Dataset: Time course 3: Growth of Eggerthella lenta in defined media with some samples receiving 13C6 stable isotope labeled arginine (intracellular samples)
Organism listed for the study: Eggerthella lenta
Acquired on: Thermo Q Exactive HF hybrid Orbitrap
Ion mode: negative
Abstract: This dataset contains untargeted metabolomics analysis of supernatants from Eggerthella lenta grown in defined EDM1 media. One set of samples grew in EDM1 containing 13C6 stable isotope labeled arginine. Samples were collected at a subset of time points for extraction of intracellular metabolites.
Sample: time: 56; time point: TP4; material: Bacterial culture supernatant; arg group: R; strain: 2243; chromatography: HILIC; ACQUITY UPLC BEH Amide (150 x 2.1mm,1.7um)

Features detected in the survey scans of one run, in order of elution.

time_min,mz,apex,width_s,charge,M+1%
6.71,133.0668,6.2e4,24,-,-
6.71,153.9050,4.0e4,5,-,-
6.71,131.0542,3.7e4,15,-,-
6.71,104.9043,2.8e4,14,-,-
6.71,88.0405,2.4e4,6,-,-
6.72,211.8310,2.0e5,7,-,-
6.72,179.8405,1.9e5,12,-,-
6.72,89.0245,1.7e5,19,-,-
6.72,111.0200,1.7e5,16,-,-
6.72,208.8371,9.8e4,6,-,-
6.72,90.9875,5.8e4,14,-,-
6.72,174.8871,5.6e4,4,-,-
6.72,154.9283,5.5e4,5,-,-
6.72,184.0074,4.4e4,8,-,-
6.72,193.8105,3.9e4,3,-,-
6.72,119.9469,2.6e4,4,-,-
6.72,179.3917,2.5e4,4,-,-
6.72,191.8581,2.2e4,4,-,-
6.73,417.6444,1.4e5,4,-,-
6.73,165.8440,1.3e5,8,-,-
6.73,118.9268,7.5e4,5,-,-
6.73,120.9077,6.1e4,8,-,-
6.73,274.7652,4.4e4,3,-,-
6.73,189.8618,3.9e4,2,-,-
6.73,222.8424,3.9e4,4,-,-
6.74,438.6641,1.3e5,4,-,-
6.74,437.6877,1.0e5,4,-,-
6.74,436.6674,7.1e4,3,-,-
6.74,217.8540,6.6e4,4,-,-
6.74,183.8346,5.7e4,11,-,-
6.74,91.0203,5.2e4,9,-,-
6.74,186.8657,4.4e4,8,-,-
6.74,214.8595,4.3e4,4,-,-
6.74,272.7682,3.9e4,3,-,-
6.74,416.6086,3.2e4,3,-,-
6.74,159.8546,3.1e4,5,-,-
6.74,210.8342,3.1e4,5,-,-
6.74,443.6788,1.8e5,4,-,-
6.74,469.7130,1.2e5,3,-,-
6.74,467.7160,1.2e5,3,-,-
